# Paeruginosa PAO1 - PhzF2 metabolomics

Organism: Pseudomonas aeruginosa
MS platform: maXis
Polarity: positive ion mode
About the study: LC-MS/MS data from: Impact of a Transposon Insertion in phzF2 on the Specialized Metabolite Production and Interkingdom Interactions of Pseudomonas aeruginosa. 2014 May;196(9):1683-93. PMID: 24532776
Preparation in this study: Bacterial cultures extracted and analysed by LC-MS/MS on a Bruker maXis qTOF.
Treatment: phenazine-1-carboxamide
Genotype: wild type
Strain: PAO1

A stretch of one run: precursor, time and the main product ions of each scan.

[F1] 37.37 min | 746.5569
607.5597;12.2
606.5573;39.8
605.5508;100.0
605.4696;6.0
604.5471;5.6
482.3202;9.3
464.3144;4.7
421.2425;4.4
341.3074;10.4
339.2845;7.1
308.2952;19.1
270.9803;11.8
267.2736;9.3
265.2523;8.2
256.9598;4.7
226.9546;4.4
200.9520;9.1
185.0734;4.4
184.0742;77.3
174.0907;5.1
156.0116;4.2
136.1230;4.4

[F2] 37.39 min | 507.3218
507.3292;100.0
492.2879;2.4
442.2956;2.7
438.2383;2.2
437.2316;2.6
421.2246;2.0
378.2238;2.4
337.1602;1.9
229.1222;3.4
227.9589;2.9
181.1606;2.7
158.9634;5.1
127.0396;2.6

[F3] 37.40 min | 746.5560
679.5445;8.1
608.5494;11.0
607.5513;14.0
606.5587;43.6
605.5508;100.0
465.3237;7.3
464.3163;7.0
430.9232;6.1
430.1074;6.4
341.3012;11.3
336.9261;7.3
311.3156;11.3
308.2956;10.8
270.9789;15.4
267.2672;11.6
265.2506;8.7
247.2406;9.9
200.9512;21.5
184.0741;44.5
142.0293;6.1
109.1046;6.7
107.0828;6.1

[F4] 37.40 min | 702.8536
430.9123;13.1
430.0932;10.0
429.1039;14.6
374.0629;6.3
371.1025;8.3
364.2780;7.7
362.9266;42.3
359.0346;13.1
356.0765;6.9
355.0719;25.4
340.2856;8.3
339.2924;10.0
297.0819;10.6
294.9414;18.9
227.9551;8.0
226.9527;100.0
224.0661;6.3
223.0625;18.9
167.0535;7.1
158.9641;16.9
149.0487;6.9
90.9776;6.3

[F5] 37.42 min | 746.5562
607.5515;15.7
606.5554;61.7
605.5506;100.0
438.7529;5.5
430.9083;9.1
357.2285;5.5
341.3066;5.8
339.2913;24.2
321.2755;6.6
321.1201;6.1
310.9648;5.8
308.3023;13.8
294.9525;9.4
270.9728;5.5
268.9393;5.5
265.2523;8.8
226.9510;8.5
204.1002;6.9
197.0882;6.9
185.0782;13.8
184.0747;55.4
109.1026;6.1

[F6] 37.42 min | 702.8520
563.5404;7.0
430.9133;12.7
430.0861;6.5
371.0997;9.9
363.9319;7.2
362.9271;14.0
360.0315;5.5
359.0284;4.4
357.0771;5.5
356.0719;6.3
355.0722;9.1
341.0158;4.6
339.2895;13.5
299.0637;6.1
294.9393;10.4
281.0530;4.6
280.2915;4.6
227.9580;7.0
226.9524;100.0
223.0656;6.8
184.0762;4.2
158.9640;16.9

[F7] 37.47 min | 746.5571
607.5565;15.7
606.5534;66.1
605.6631;5.4
605.5514;100.0
449.3118;5.4
352.7147;6.2
343.3080;8.0
342.3214;5.4
340.2996;8.0
339.2878;11.1
311.3178;5.7
308.2928;7.5
270.9731;6.9
265.2535;9.0
226.9559;6.2
202.9969;5.7
200.9520;14.6
188.1015;5.7
185.0840;5.7
184.0741;62.0
155.0249;5.7
122.1089;6.2

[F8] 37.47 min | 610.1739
418.9894;11.7
417.0381;13.7
416.0325;14.7
415.0381;12.4
400.9900;11.4
371.1021;11.7
358.0716;17.1
357.0685;17.1
356.0714;32.4
355.0721;100.0
300.0679;18.4
299.0639;47.8
285.0095;26.8
282.0598;11.0
281.0538;11.4
270.9832;10.4
239.0973;56.8
221.0860;57.9
200.9561;24.1
149.0478;12.0
147.0671;16.7
135.0064;10.4

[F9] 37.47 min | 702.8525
563.5433;11.0
465.2303;4.8
430.9148;14.0
378.9171;5.0
371.0995;8.2
364.2653;7.1
362.9284;28.8
359.0388;7.3
357.0742;7.6
356.0746;6.2
355.0734;12.4
339.2856;8.2
299.0667;5.0
294.9348;24.9
228.9542;4.6
226.9533;100.0
225.0573;4.6
223.0655;9.8
166.1607;4.6
158.9652;23.1
135.0049;5.5
113.1353;5.0

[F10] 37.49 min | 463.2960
377.2005;33.3
337.1636;100.0
327.1810;42.1
193.1969;42.1
177.1131;38.6
158.9617;33.3

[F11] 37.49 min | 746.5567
606.5535;54.4
605.5499;100.0
475.9488;6.3
446.3199;6.3
430.9070;6.6
355.2547;6.3
341.3055;9.4
339.2876;8.8
336.9350;10.0
309.2992;14.8
308.2940;6.3
294.9394;7.3
270.9761;11.8
267.2697;9.1
265.2595;10.6
244.1202;6.6
227.1974;7.3
226.9566;6.9
200.9546;6.0
186.0807;6.6
184.0750;76.4
133.0964;6.0

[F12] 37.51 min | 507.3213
505.3474;45.7
437.2357;100.0
399.7953;60.0
279.1904;62.9
257.1478;68.6
243.1236;65.7
223.1125;57.2
184.1069;54.3
170.0920;60.0

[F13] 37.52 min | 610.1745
415.0356;15.0
400.9843;9.0
358.0792;8.8
357.0668;20.6
356.0713;25.8
355.0710;100.0
302.0633;10.3
300.0676;14.0
299.0624;34.8
285.0094;32.6
284.2691;8.5
283.2653;23.1
282.0476;11.8
281.0520;15.5
270.9720;9.3
240.0941;9.0
239.0949;30.6
221.0876;10.5
200.9560;22.3
167.0567;16.3
149.0438;18.5
147.0613;9.0

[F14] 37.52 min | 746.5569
607.5599;7.4
606.5541;52.1
605.5505;100.0
603.5512;8.2
497.2148;5.9
472.9062;5.9
404.9114;16.5
341.3084;10.9
339.2941;9.7
311.2520;6.8
309.3116;7.4
308.2953;12.4
270.9762;11.5
267.2718;6.8
265.2510;15.3
226.9548;15.0
200.9532;10.9
184.0732;64.1
136.1182;5.9
135.1156;6.5
135.0025;6.2
109.1025;6.5

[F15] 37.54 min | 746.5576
743.4767;5.0
677.4884;7.0
607.5615;7.2
606.5545;40.0
605.5485;100.0
603.5383;5.0
482.3252;8.9
375.2638;5.7
342.2986;4.8
339.2900;7.4
308.2990;8.0
270.9803;7.8
242.9270;5.0
226.9512;14.8
222.9493;5.0
200.9524;9.1
185.0809;6.5
184.0747;33.9
179.1776;5.7
137.1292;4.6
106.9512;4.8
95.0893;5.9

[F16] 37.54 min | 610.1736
415.0361;14.8
373.0821;12.7
371.0988;10.4
357.0700;20.5
356.0709;49.6
355.0705;100.0
301.0603;11.4
300.0650;14.3
299.0638;21.3
286.0078;10.9
285.0136;29.9
283.2648;57.4
282.0519;9.9
281.0499;13.5
270.9792;10.7
255.2349;9.9
241.0927;10.4
240.0955;10.7
239.0960;37.7
222.0860;10.4
221.0858;26.0
200.9523;15.1

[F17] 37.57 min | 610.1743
415.0394;20.3
373.0773;11.5
357.0692;18.4
356.0710;40.9
355.0719;100.0
301.0621;13.4
300.0610;12.0
299.0597;34.0
286.0109;8.9
285.0085;13.2
283.2644;48.1
281.0478;21.5
266.9997;10.5
241.0943;12.0
240.0997;8.4
239.0947;34.4
226.9507;11.2
221.0849;15.8
200.9533;15.8
167.0599;9.1
149.0468;23.4
147.0681;8.4

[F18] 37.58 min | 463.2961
463.3030;100.0
461.3097;2.6
426.8851;2.5
416.8265;2.6
393.2097;2.6
392.2155;2.5
377.2005;2.1
337.1661;6.1
264.1654;2.7
200.1005;3.3
199.0936;2.7
186.0865;3.0
171.0686;2.6
158.9612;2.4
155.0644;3.0
142.0569;4.4
111.0490;3.0

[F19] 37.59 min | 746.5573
608.5605;6.9
607.5551;9.4
606.5529;33.5
605.5533;100.0
604.5451;5.4
464.3060;6.4
378.8975;5.7
339.2900;10.6
338.9522;6.7
309.2952;6.2
308.2980;13.5
280.0918;5.9
270.9791;8.4
268.2694;5.7
267.2656;8.1
265.2557;7.9
226.9494;8.6
200.9593;8.1
184.0743;52.7
151.1574;4.9
133.0895;4.9
97.1048;5.2

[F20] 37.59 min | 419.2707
401.2203;27.4
349.1667;23.8
343.2156;28.6
333.1638;23.8
321.1418;20.2
293.1338;44.0
221.0545;47.6
184.0757;19.0
156.0775;27.4
155.0706;26.2
146.9819;22.6
142.0598;100.0
139.0758;29.8

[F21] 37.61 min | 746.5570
743.5862;6.5
607.5578;17.6
606.5529;49.6
605.5516;100.0
604.5249;6.2
524.8478;6.2
505.4742;7.0
404.9162;12.5
375.2450;6.2
341.3065;10.0
340.2935;5.7
339.2917;8.4
336.9255;7.0
310.3184;6.2
309.2981;5.7
308.2961;15.7
273.1341;6.2
270.9768;8.9
265.2537;11.4
226.9505;20.9
205.2011;5.7
184.0741;62.4

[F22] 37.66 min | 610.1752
418.9985;19.6
417.0359;9.9
415.0323;15.7
400.9876;11.9
373.0810;9.7
357.0687;38.3
356.0695;44.3
355.0692;100.0
300.0670;15.0
299.0623;16.0
285.0111;28.6
284.2704;12.6
283.2628;27.6
281.0499;21.8
270.9777;14.3
239.0950;29.5
225.0444;12.8
223.0790;10.7
221.0848;18.2
200.9550;16.9
149.0443;26.1
147.0625;14.5

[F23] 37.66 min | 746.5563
607.5580;19.2
606.5508;33.3
605.5497;100.0
604.5511;4.8
430.9065;5.5
340.3000;5.1
339.2848;5.9
336.9240;5.5
321.2442;4.6
308.2903;9.7
270.9798;7.1
268.9663;4.6
267.2671;5.7
265.2489;17.8
226.9525;14.3
200.9511;7.7
185.0781;5.7
184.0738;36.2
164.0054;7.3
137.1346;8.9
125.1284;4.6
97.1019;4.8

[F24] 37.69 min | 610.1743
418.9895;19.3
415.0415;15.5
400.9845;11.0
357.0687;30.9
356.0712;33.9
355.0711;100.0
344.9792;11.2
311.2915;8.1
299.0626;25.6
286.0125;12.3
285.0101;24.0
284.2670;11.2
283.2621;27.8
281.0512;15.7
239.0949;34.7
226.9528;12.3
221.0843;19.3
200.9504;8.3
167.0548;8.5
158.9683;9.9
149.0454;18.8
147.0642;8.3

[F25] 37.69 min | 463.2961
463.3027;100.0
394.2201;3.8
391.2109;4.6
377.1866;4.8
327.2161;5.6
254.2552;5.9
226.9524;4.6
225.0411;5.4
199.0972;5.6
186.0846;5.6
158.9575;5.4
156.0735;6.2

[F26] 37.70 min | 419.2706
417.1630;53.6
349.1885;39.0
334.1732;48.8
333.1630;100.0
321.1471;78.0
293.1353;46.3
292.1275;78.0
221.0561;43.9
203.0437;82.9
187.0807;53.6
171.0585;41.5
163.1141;56.1
155.0703;87.7
153.0872;48.8
149.0256;34.1
146.9874;31.7
142.0634;80.5
121.0278;48.8
109.0983;56.1

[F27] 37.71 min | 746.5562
607.5488;7.1
606.5542;58.2
605.5493;100.0
464.3181;5.9
430.9118;6.8
404.9246;6.5
342.3353;7.1
341.3043;8.3
333.9624;5.9
311.3081;7.4
308.2957;7.7
298.0885;6.2
277.2270;5.9
270.9830;9.8
267.3124;5.9
267.2649;11.0
265.2544;8.9
249.2696;6.8
226.9479;12.2
200.9505;12.5
185.0797;7.1
184.0741;71.8

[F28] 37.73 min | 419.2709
419.2764;100.0
321.1478;3.5
295.1331;3.9
293.1397;11.1
221.0566;13.5
199.0982;4.3
184.0727;3.5
171.0632;6.2
155.0678;3.3
146.9843;6.0
144.0650;4.3
142.0634;6.4

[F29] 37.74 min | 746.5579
607.5524;13.1
606.5532;34.0
605.5501;100.0
604.5317;11.0
430.9158;4.7
380.3264;4.7
336.9258;6.1
309.3033;6.1
273.0679;6.1
270.9807;9.9
268.9435;7.9
267.2611;11.7
226.9500;17.3
200.9536;11.5
185.0787;5.2
184.0742;61.3
182.0206;5.9
167.1845;5.4
158.9698;5.0
158.0921;5.2
142.1691;5.9
135.0092;5.2

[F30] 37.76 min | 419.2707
419.2763;100.0
361.2224;6.2
350.1936;6.8
333.1787;8.4
322.1479;6.2
321.1475;4.6
293.1297;8.7
221.0565;9.3
173.0714;7.1
171.0656;13.3
155.0697;5.6
146.9817;15.2
142.0600;6.2
